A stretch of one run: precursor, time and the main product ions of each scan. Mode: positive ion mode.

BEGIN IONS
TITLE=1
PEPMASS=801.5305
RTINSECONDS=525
801.5283 999
117.0954 84
175.1359 46
186.1271 44
233.1792 43
157.1239 41
447.2945 38
389.2512 37
505.3365 35
709.4317 32
419.2253 29
157.1097 29
651.3969 29
767.4675 27
621.4112 26
535.3068 26
563.3771 26
477.2704 26
115.0789 25
593.3486 24
205.1117 23
313.1993 23
END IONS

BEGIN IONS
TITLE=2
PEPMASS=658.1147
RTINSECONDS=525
117.0945 999
654.7643 916
389.2518 840
157.1269 711
655.0851 656
89.0640 590
115.0783 590
233.1785 570
655.4374 542
133.0902 532
144.0812 527
600.3990 459
505.3363 449
157.1078 447
563.3754 444
600.0737 439
87.0479 431
639.3971 431
175.1351 424
447.2928 419
600.7379 401
621.4162 376
END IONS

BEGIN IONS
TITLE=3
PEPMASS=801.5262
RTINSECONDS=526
801.5276 999
175.1373 67
389.2518 63
117.0950 62
186.1274 52
233.1764 37
447.2953 37
563.3748 35
709.4335 34
103.0440 31
505.3334 29
593.3509 28
767.4788 27
768.4922 27
157.1263 27
157.1082 24
99.0850 24
215.1460 22
419.2247 22
651.3943 22
115.0801 21
535.3105 21
END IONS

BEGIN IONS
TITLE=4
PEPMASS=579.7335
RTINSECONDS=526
299.1407 999
117.0958 687
447.2921 581
505.3333 466
175.1368 437
389.2514 423
331.2104 350
577.3502 293
537.3307 270
576.7073 248
483.3022 245
255.1608 225
305.1629 223
133.0926 218
506.3462 218
563.3779 208
435.2200 202
371.2469 179
87.0496 169
363.2023 162
396.2358 158
479.2839 154
END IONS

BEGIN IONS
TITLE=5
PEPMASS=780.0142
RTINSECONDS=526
780.0160 999
117.0956 73
175.1357 50
433.2414 45
233.1789 40
186.1256 38
103.0437 38
389.2523 36
447.2938 36
491.2790 34
505.3327 34
665.4056 31
549.3295 30
723.4579 28
157.1259 27
87.0495 24
99.0836 24
724.4467 22
331.2108 21
313.1956 21
607.3766 21
157.1071 21
END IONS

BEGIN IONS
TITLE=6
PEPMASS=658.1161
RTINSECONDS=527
117.0962 999
133.0922 654
175.1375 639
655.4330 460
389.2532 429
447.2888 423
157.1264 403
87.0497 399
115.0791 379
233.1762 318
177.1146 299
654.7591 292
99.0852 279
637.4138 279
655.3928 279
505.3281 257
313.2014 253
656.4457 251
371.2354 236
463.2828 236
655.0870 223
563.3718 220
END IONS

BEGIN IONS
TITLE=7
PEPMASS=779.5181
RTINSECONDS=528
779.5150 999
117.0956 72
175.1373 64
103.0443 41
389.2486 35
491.2838 34
157.1091 34
665.4111 33
447.2906 32
186.1271 31
723.4499 30
157.1243 29
549.3292 28
233.1784 26
433.2427 26
607.3671 25
313.2086 20
99.0848 20
375.2040 20
115.0799 20
505.3392 19
87.0502 18
END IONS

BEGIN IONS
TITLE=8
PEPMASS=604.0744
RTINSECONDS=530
601.0646 999
447.2940 783
389.2526 729
117.0959 584
563.3768 512
600.7278 493
601.4001 455
377.1759 381
505.3350 375
601.7301 360
87.0494 352
461.2764 318
175.1375 304
103.0461 292
157.1283 280
331.2101 280
551.3196 276
448.2947 274
432.2526 244
99.0843 222
493.2590 222
390.2654 207
END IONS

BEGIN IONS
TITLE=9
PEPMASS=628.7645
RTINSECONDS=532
331.1050 999
175.1362 810
447.2946 766
389.2539 638
117.0963 539
505.3334 492
133.0907 470
625.3790 468
343.1026 435
621.4141 401
233.1781 384
313.2006 380
355.0740 369
563.3787 357
99.0852 312
371.2369 307
115.0797 240
626.3845 232
299.0622 222
223.0640 215
375.2358 215
407.1909 213
END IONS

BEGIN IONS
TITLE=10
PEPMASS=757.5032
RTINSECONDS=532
757.5034 999
117.0958 70
175.1385 58
447.2621 52
447.2897 48
233.1773 43
737.4677 43
157.1264 42
389.2526 42
505.3166 37
186.1280 33
389.2292 31
157.1087 31
563.3450 30
563.3795 29
621.3830 29
117.0600 29
115.0811 26
313.2021 21
679.4252 21
697.8019 20
87.0491 19
END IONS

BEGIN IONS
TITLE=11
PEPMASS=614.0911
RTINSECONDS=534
611.3906 999
611.8900 859
117.0957 641
389.2522 483
175.1363 417
447.2937 414
505.3306 386
612.3951 355
87.0506 315
355.0737 306
563.3759 274
133.0905 229
349.1823 227
433.2724 183
331.2083 182
610.7262 175
115.0784 174
476.2947 167
611.0566 167
99.0852 159
418.2574 143
356.0703 139
END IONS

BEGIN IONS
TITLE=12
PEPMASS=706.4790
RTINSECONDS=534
117.0946 999
133.0912 885
175.1362 667
99.0853 435
703.1174 419
157.1274 392
649.1036 362
166.0932 334
703.4551 321
447.2932 310
649.4451 290
648.7708 270
89.0651 269
177.1161 250
87.0491 247
703.7870 233
389.2436 226
670.4474 222
681.4384 222
391.2304 221
461.2935 212
505.3362 206
END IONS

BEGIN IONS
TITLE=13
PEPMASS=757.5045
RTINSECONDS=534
757.5015 999
117.0958 65
175.1349 58
505.3006 41
389.2507 34
233.1799 31
621.3904 30
737.4865 30
447.2674 29
157.1078 27
389.2166 27
117.0583 26
563.3480 25
371.2442 25
99.0856 20
754.4797 20
115.0801 19
186.1235 19
697.4675 18
175.1010 18
679.4403 18
755.4374 18
END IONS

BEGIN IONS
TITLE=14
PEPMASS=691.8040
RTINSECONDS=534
117.0950 999
688.7867 812
175.1370 706
689.1127 520
447.2959 496
133.0900 493
233.1762 479
99.0858 394
177.1148 375
87.0505 366
389.2535 360
563.3791 358
689.4476 341
89.0652 312
507.3118 311
621.4121 306
505.3365 299
157.1272 293
634.4212 290
681.4396 282
679.4594 281
688.4421 281
END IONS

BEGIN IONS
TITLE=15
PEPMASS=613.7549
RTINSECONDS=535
611.3888 999
505.3326 882
447.2923 804
611.8911 653
117.0956 617
389.2465 527
331.2137 491
175.1366 442
563.3720 376
99.0849 293
407.2271 262
355.0711 257
87.0492 250
534.3416 238
610.7309 234
233.1800 232
581.3572 228
349.1851 227
157.1255 212
313.2032 210
503.3221 198
371.2446 190
END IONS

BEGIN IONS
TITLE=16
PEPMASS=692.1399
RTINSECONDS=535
117.0957 999
133.0890 660
175.1374 621
505.3330 564
99.0859 561
689.1158 534
233.1798 499
688.7813 494
447.2934 479
157.1268 469
689.4528 453
393.2140 380
681.4386 361
87.0486 353
115.0818 340
89.0652 336
177.1168 310
389.2539 302
462.2854 298
563.3757 275
186.1295 254
331.2132 229
END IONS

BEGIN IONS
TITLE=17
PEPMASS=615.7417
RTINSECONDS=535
615.7407 999
389.2516 149
447.2943 143
505.3316 132
117.0945 105
563.3737 104
175.1357 92
612.3904 80
89.0658 75
331.2092 65
157.1064 61
349.1845 60
133.0884 59
115.0792 57
581.3506 56
313.1987 55
233.1771 54
476.3004 52
144.0827 50
534.3346 50
564.3773 49
407.2262 48
END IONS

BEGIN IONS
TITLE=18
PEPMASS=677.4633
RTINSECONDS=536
117.0955 999
175.1362 971
133.0891 695
674.7773 691
674.1129 649
89.0641 637
521.3308 589
674.4429 562
87.0505 538
115.0803 483
99.0847 389
233.1768 385
619.7537 371
447.2902 355
609.3821 338
177.1181 324
505.3329 315
151.0880 311
449.2703 302
667.4191 292
463.2912 288
507.3073 283
END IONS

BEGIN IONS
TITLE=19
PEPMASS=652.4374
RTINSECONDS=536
649.4231 999
447.2918 494
117.0955 486
649.7593 480
650.0897 339
133.0916 338
389.2527 319
630.0799 317
650.4109 309
175.1366 244
505.3405 226
87.0485 224
630.4097 218
108.0875 206
99.0856 186
650.7427 185
157.1245 178
649.0747 178
103.0437 160
233.1774 154
621.4234 153
435.2654 150
END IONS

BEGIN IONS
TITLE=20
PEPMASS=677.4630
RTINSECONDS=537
117.0956 999
133.0909 824
175.1373 536
674.4460 522
177.1195 501
89.0657 498
115.0806 468
157.1267 468
447.2969 400
674.1078 370
87.0494 296
389.2520 295
477.3040 293
405.2491 292
579.3693 270
623.3935 265
595.3659 255
619.7545 252
505.3300 235
144.0812 233
621.4275 229
99.0864 224
END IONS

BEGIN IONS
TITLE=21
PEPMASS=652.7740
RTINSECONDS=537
649.7658 999
650.1002 809
649.4269 659
117.0959 527
650.4244 373
563.3691 349
175.1367 341
447.2800 324
133.0911 319
505.3347 309
103.0450 295
99.0845 264
630.0831 260
233.1798 242
157.1257 232
389.2491 229
331.2163 223
115.0783 193
144.0808 189
407.1858 184
87.0501 165
177.1149 162
END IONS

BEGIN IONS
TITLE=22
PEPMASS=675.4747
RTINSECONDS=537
133.0914 999
175.1361 812
117.0948 790
673.4249 460
157.1264 417
672.7437 415
233.1782 411
419.2653 350
673.7644 344
505.3331 339
447.2944 328
609.3817 287
99.0844 278
463.2879 278
565.3505 266
87.0496 265
461.2700 246
563.3776 246
331.2105 244
651.4301 244
89.0648 241
637.4211 239
END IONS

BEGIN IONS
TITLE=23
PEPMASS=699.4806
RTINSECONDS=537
699.4771 999
117.0956 174
505.3352 155
175.1376 123
233.1773 108
678.7816 105
447.2961 95
621.4208 89
157.1273 85
563.3721 83
389.2516 82
679.4622 75
638.7672 69
639.4393 66
133.0887 63
697.4545 58
679.1180 57
697.0718 53
115.0782 50
331.2106 48
448.2921 47
622.4251 46
END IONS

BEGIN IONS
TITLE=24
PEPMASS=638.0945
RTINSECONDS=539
635.0820 999
87.0498 943
634.7542 592
635.1465 588
635.4189 568
117.0948 529
175.1362 485
389.2502 463
636.1495 435
505.3367 405
447.2949 357
563.3826 330
133.0903 275
621.4178 269
89.0651 254
363.1652 251
635.7634 251
115.0778 243
636.0705 240
331.2169 234
99.0849 232
341.1987 222
END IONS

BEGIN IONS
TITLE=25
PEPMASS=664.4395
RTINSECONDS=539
664.4421 999
117.0955 157
99.0864 108
133.0909 98
389.2496 80
505.3317 70
661.4133 70
661.7571 69
447.2914 67
609.7447 66
115.0799 62
563.3737 62
157.1263 62
89.0651 58
233.1802 56
593.3878 54
607.4001 51
662.7366 50
662.0903 48
166.0936 47
177.1171 47
662.4114 45
END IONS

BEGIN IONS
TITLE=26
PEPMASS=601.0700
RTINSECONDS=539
601.0655 999
447.2926 190
389.2542 166
117.0959 112
175.1367 103
505.3370 96
371.2401 80
425.2662 78
331.2101 75
563.3854 67
454.2858 65
537.3258 64
157.1263 59
595.3634 55
305.1595 54
133.0898 52
582.3979 49
429.2852 48
233.1803 46
99.0858 45
390.2630 42
448.2879 41
END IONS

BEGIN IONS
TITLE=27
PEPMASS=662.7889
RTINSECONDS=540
117.0946 999
175.1367 839
133.0897 813
505.3379 774
89.0652 749
157.1272 681
447.2945 609
115.0799 508
99.0844 503
419.2644 439
177.1166 428
233.1799 414
659.4271 398
563.3735 395
659.7619 390
491.3165 378
349.1773 356
553.3186 338
389.2460 330
144.0816 321
609.3870 297
660.1093 297
END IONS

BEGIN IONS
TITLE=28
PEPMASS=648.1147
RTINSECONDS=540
645.0975 999
505.3345 710
644.7543 700
645.4294 672
133.0910 653
175.1377 634
115.0806 509
419.2648 501
117.0948 490
99.0863 449
621.4215 399
233.1774 394
463.2924 388
157.1285 371
447.2957 361
389.2530 360
645.7629 356
177.1180 354
361.2198 335
89.0647 333
563.3707 325
391.2285 320
END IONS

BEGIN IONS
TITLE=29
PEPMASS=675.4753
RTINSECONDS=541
673.4346 999
673.7703 927
117.0958 795
505.3386 570
447.2927 477
175.1361 429
389.2508 380
133.0897 348
563.3782 338
233.1786 303
331.2116 301
89.0643 298
157.1271 293
313.2018 276
655.3947 267
177.1166 244
597.3573 226
539.3068 224
621.4150 220
672.3990 216
672.7432 216
115.0799 196
END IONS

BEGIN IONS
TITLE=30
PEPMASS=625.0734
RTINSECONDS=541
625.0736 999
622.0291 183
117.0956 139
505.3411 120
355.0713 101
447.2919 101
389.2511 101
313.2012 68
331.2109 66
157.1264 58
223.0686 51
622.4208 51
103.0429 50
99.0848 49
551.3019 46
390.2605 46
429.2836 45
285.0157 44
490.2975 43
540.0109 42
377.2107 40
403.2360 40
END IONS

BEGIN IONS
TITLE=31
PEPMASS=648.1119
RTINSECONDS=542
117.0959 999
133.0910 436
447.2968 415
175.1364 364
233.1769 360
505.3387 349
563.3780 319
177.1171 302
87.0502 283
89.0648 282
389.2558 267
645.0933 266
393.2146 249
645.4313 244
644.7579 239
99.0855 225
313.1983 221
637.4126 218
347.2042 214
115.0794 192
579.3806 187
103.0457 183
END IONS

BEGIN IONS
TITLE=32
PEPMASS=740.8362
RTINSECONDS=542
117.0946 999
175.1376 672
166.0961 515
133.0903 490
737.4838 459
157.1280 448
177.1174 434
115.0799 379
144.0817 354
99.0866 350
89.0649 325
737.8264 285
681.4449 271
683.4186 268
447.2911 251
738.1342 239
549.3600 235
233.1772 227
188.1077 213
667.4290 212
738.5026 210
713.4313 205
END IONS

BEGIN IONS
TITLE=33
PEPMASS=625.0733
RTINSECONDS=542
625.0721 999
447.2930 236
622.0282 175
389.2507 171
117.0963 131
432.2580 117
505.3353 112
175.1357 103
355.0739 100
157.1245 91
133.0916 90
377.1764 87
621.4061 85
371.2400 78
87.0492 76
186.1276 72
331.2145 68
601.0670 68
622.4079 67
435.2238 65
461.2764 64
223.0650 62
END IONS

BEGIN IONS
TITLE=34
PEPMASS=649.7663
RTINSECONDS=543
649.7643 999
117.0953 178
389.2514 123
447.2968 103
505.3390 98
99.0863 85
331.2108 76
563.3703 74
393.2104 71
175.1370 67
115.0811 65
647.4170 64
621.4212 62
313.2027 58
527.3307 51
498.3059 51
133.0903 49
157.1257 46
382.2297 46
647.7349 42
509.2899 41
625.3775 41
END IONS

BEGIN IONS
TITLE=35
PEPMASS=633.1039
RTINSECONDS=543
630.0783 999
447.2881 951
117.0960 949
630.4193 924
389.2518 777
133.0904 723
87.0510 681
630.7448 663
175.1372 619
115.0796 570
505.3344 566
233.1776 522
581.3572 460
99.0854 435
331.2114 435
177.1157 409
313.2066 368
621.4178 336
157.1268 324
419.2642 313
491.3225 301
631.3911 293
END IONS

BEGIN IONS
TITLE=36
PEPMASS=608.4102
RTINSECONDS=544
605.7346 999
605.4019 803
117.0961 519
606.0718 517
175.1380 421
87.0500 383
606.3954 367
389.2537 351
505.3323 330
447.2921 299
157.1260 287
606.7291 250
391.1977 247
99.0856 232
449.2444 198
331.2077 185
81.0356 182
361.2162 175
468.2831 172
371.2420 170
157.1111 167
177.1175 165
END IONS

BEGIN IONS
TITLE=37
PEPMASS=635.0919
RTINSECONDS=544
635.0901 999
117.0956 133
632.4105 128
632.1602 120
389.2564 120
505.3341 107
175.1369 104
87.0503 101
447.2950 92
563.3760 88
313.2015 85
133.0911 83
632.0594 78
331.2103 61
99.0836 58
621.4166 55
633.1489 55
564.3754 54
631.9133 53
177.1159 50
595.3639 50
633.0468 47
END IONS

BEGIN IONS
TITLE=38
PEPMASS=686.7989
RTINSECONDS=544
683.4495 999
683.7736 620
684.1208 508
664.1093 478
684.4452 456
175.1372 450
664.4370 431
664.7797 426
683.9504 381
133.0909 365
505.3379 362
117.0942 352
157.1262 346
447.2926 285
99.0861 241
621.4133 215
389.2542 208
115.0797 205
419.2415 201
188.1061 194
684.9579 192
89.0636 189
END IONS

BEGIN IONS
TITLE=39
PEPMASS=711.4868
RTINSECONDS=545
117.0952 999
708.4633 977
708.1312 728
133.0909 642
708.7952 549
89.0652 497
175.1374 490
115.0789 486
99.0860 451
157.1269 372
697.4321 368
405.2472 363
177.1179 342
233.1762 342
87.0484 336
653.7754 328
653.4422 309
144.0817 301
709.1380 291
667.4251 289
391.2310 282
151.0909 278
END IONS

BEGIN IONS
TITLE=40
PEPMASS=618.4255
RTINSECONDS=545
175.1362 999
117.0952 915
389.2508 867
615.4067 825
615.7377 637
505.3338 614
233.1788 542
447.2911 517
157.1262 509
419.2681 377
449.2758 367
616.4120 367
616.0657 358
563.3731 316
177.1191 302
519.3156 302
331.2122 297
115.0786 276
549.3538 276
144.0798 274
433.2776 270
504.3338 266
END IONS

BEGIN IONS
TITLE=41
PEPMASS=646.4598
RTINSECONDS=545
644.4206 999
644.0854 818
644.7520 704
447.2972 441
117.0954 405
389.2524 392
505.3323 349
621.4191 284
133.0915 235
563.3770 234
643.4032 223
393.2095 212
99.0864 197
175.1347 176
556.3548 159
625.3782 151
469.2928 150
382.2238 141
411.2501 138
313.2047 131
643.0555 128
451.2604 122
END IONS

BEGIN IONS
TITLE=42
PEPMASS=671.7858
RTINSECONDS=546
669.4322 999
669.9361 754
117.0944 191
668.7675 135
669.1094 134
649.7674 106
447.2947 106
175.1350 105
103.0438 89
669.7532 81
649.4321 80
650.1048 75
563.3734 75
99.0860 73
377.2192 63
461.2914 61
87.0502 61
650.4329 60
609.7588 59
133.0913 57
389.2496 53
505.3342 51
END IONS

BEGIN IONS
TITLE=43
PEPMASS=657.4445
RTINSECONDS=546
654.4196 999
175.1375 751
389.2531 745
635.0871 697
654.0893 603
447.2963 596
117.0959 592
115.0814 477
654.7575 473
331.2121 444
621.4120 438
233.1768 427
437.2410 427
87.0493 411
505.3366 409
133.0897 400
563.3763 384
634.7573 369
635.4293 369
375.2243 349
655.0724 340
89.0635 334
END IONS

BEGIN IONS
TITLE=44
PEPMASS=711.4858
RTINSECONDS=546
133.0889 999
117.0949 931
708.1302 773
175.1376 761
99.0852 599
89.0651 546
87.0483 505
708.4751 482
233.1783 478
157.1269 464
177.1165 463
708.8010 420
707.7960 374
653.4295 352
479.2827 338
389.2523 333
623.4077 332
115.0781 328
551.3441 324
653.7812 320
377.2137 314
708.4305 306
END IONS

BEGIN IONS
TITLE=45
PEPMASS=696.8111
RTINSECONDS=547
117.0965 999
133.0904 843
175.1367 763
693.7899 723
693.4537 714
115.0801 547
157.1266 515
177.1180 449
233.1808 402
389.2495 397
89.0650 382
651.4300 378
99.0859 370
447.2897 367
694.1193 347
449.2737 322
87.0501 267
639.0948 260
144.0805 258
535.3427 258
694.4531 258
477.3094 249
END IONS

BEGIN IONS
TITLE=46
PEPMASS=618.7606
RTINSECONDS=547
117.0962 999
389.2513 899
447.2945 897
615.4063 538
175.1362 524
115.0811 514
505.3340 456
563.3794 432
313.1980 422
133.0889 416
363.1985 387
233.1757 356
157.1263 346
615.7424 341
483.3022 290
305.1601 274
186.1275 272
477.3024 250
537.3298 250
425.2672 246
421.2478 234
595.3691 231
END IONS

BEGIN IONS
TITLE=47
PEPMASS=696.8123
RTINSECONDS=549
133.0890 999
117.0954 965
693.7860 599
175.1377 587
89.0648 564
177.1159 499
447.2913 467
99.0843 464
505.3323 462
144.0818 435
115.0804 418
693.4531 393
535.3485 381
157.1256 372
87.0494 331
694.4417 324
389.2477 319
393.2111 306
693.1211 291
621.4199 286
391.2428 284
593.3937 281
END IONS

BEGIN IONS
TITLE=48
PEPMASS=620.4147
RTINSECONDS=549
620.4122 999
447.2912 141
117.0961 136
389.2538 93
175.1391 80
505.3364 74
563.3772 66
313.2029 62
421.2472 57
157.1092 55
177.1171 53
363.2004 52
233.1819 51
396.2398 51
448.2990 45
157.1282 44
133.0899 43
367.2239 43
371.2412 40
331.2093 38
454.2807 37
541.3472 35
END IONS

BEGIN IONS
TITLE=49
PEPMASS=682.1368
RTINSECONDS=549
117.0951 999
679.4532 964
175.1371 913
678.7794 755
679.1097 711
87.0487 488
157.1282 464
99.0833 451
115.0800 408
133.0906 400
89.0645 396
389.2501 385
419.2661 378
623.3974 361
463.2894 349
679.7747 332
349.1863 322
391.2355 318
535.3442 313
233.1771 310
177.1151 309
505.3313 287
END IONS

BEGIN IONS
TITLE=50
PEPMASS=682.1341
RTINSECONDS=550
117.0958 999
679.4481 747
679.1151 585
678.7825 539
175.1372 474
157.1289 433
177.1160 394
133.0896 384
115.0803 369
505.3354 363
99.0855 350
447.2907 327
89.0652 317
563.3701 296
233.1769 289
435.2699 287
389.2508 285
679.6869 280
87.0489 261
151.0902 260
419.2624 252
432.2735 238
END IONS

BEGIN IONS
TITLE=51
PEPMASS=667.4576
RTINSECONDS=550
664.4387 999
664.7751 519
117.0948 506
87.0497 480
664.1042 475
175.1374 413
133.0898 326
665.1089 251
157.1295 247
505.3314 197
115.0797 184
361.2217 174
233.1768 157
389.2559 151
665.4420 149
151.0914 141
447.2937 141
579.3676 138
99.0863 132
565.3561 127
637.4086 125
623.4093 122
END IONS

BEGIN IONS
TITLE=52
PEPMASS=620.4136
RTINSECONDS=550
620.4125 999
447.2958 163
117.0963 146
563.3763 113
389.2508 110
505.3346 96
175.1382 92
313.1985 77
99.0841 59
545.3702 56
512.3276 54
177.1181 53
331.2119 53
157.1294 50
363.2031 46
396.2386 45
233.1770 44
483.3036 44
305.1606 40
255.1600 38
454.2808 38
371.2431 38
END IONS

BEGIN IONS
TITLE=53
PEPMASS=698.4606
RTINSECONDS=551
698.4617 999
117.0967 114
505.3381 86
175.1368 77
133.0912 69
621.4157 66
157.1261 57
99.0861 56
447.2913 54
115.0801 52
389.2554 50
563.3763 47
695.4460 42
506.3336 41
177.1148 41
679.4628 40
597.3463 40
233.1780 39
89.0659 39
655.3831 38
696.7678 37
607.3911 36
END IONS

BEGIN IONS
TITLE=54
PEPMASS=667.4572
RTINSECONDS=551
87.0490 999
664.4422 762
664.1058 708
117.0955 570
133.0890 566
175.1370 548
157.1264 537
664.7744 506
99.0849 439
477.3016 348
233.1765 343
637.4104 303
447.2951 275
177.1171 272
621.4139 267
115.0802 262
565.3545 262
505.3364 245
535.3441 239
521.3334 236
435.2594 231
463.2891 230
END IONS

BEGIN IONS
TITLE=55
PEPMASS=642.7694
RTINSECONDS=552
639.7606 999
640.4133 893
640.9146 818
117.0951 784
563.3780 679
639.4243 581
87.0501 511
389.2534 507
175.1374 484
640.0931 431
447.2943 414
103.0448 387
621.4188 336
133.0910 293
505.3271 262
233.1783 260
157.1271 235
640.7408 235
89.0651 232
620.4171 229
625.0844 223
609.3467 222
END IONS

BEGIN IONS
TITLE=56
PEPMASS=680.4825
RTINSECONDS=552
117.0955 999
678.7773 877
678.1093 677
505.3352 619
447.2953 592
678.4435 587
677.4139 557
175.1381 514
133.0918 480
621.4154 467
99.0875 464
563.3803 452
115.0799 451
389.2516 432
89.0649 418
233.1774 408
177.1167 401
654.7805 350
87.0493 334
520.3278 275
607.3984 246
375.2316 237
END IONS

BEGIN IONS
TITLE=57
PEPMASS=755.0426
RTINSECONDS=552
117.0959 999
175.1367 692
505.3331 491
233.1786 464
447.2926 454
389.2510 386
563.3768 374
751.8174 359
751.4866 339
752.1583 339
679.4617 326
99.0859 297
115.0806 264
157.1259 243
186.1285 229
313.1988 202
331.2115 196
737.4968 196
621.4253 195
157.1095 192
752.4849 188
448.2998 184
END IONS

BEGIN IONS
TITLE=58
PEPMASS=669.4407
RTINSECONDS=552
669.4420 999
447.2944 115
117.0956 103
87.0492 100
175.1355 99
389.2500 90
133.0909 88
505.3348 81
99.0851 79
563.3729 74
177.1176 68
666.0930 60
623.3954 59
157.1256 53
89.0656 49
621.4147 48
115.0789 47
393.2072 44
429.2840 44
417.2656 42
186.1301 41
377.2208 41
END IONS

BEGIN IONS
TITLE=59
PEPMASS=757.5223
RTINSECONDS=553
757.5229 999
117.0957 102
447.2971 78
389.2537 74
505.3376 72
175.1373 66
563.3771 61
621.4206 54
679.4625 50
233.1784 45
186.1289 42
157.1077 38
157.1263 33
737.5018 30
448.2993 25
99.0853 25
313.2035 24
133.0909 23
215.1499 21
331.2139 21
115.0812 20
506.3387 19
END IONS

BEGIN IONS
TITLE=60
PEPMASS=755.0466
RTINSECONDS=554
175.1373 999
117.0958 933
447.2957 718
563.3790 588
186.1291 556
233.1783 550
389.2542 539
505.3376 526
99.0851 452
679.4612 435
621.4199 363
751.8208 337
157.1261 310
752.1623 291
737.5036 286
751.4836 275
133.0913 257
115.0798 253
291.2213 239
157.1086 228
313.2006 213
622.4291 201
END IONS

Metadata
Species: Mus musculus
Instrument: impact
Study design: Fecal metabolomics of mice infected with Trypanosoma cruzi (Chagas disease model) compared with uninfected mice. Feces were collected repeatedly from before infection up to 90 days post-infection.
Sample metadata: material: feces; latitude and longitude as deposited: 32.84 N, 117.26 W; health: Chagas disease (infected); treatment: Trypanosoma cruzi infection (CL+Luc); extract: 50% methanol; infection phase: post; time: day 35 post-infection; method: LC-MS C18 positive ESI, maXis Impact
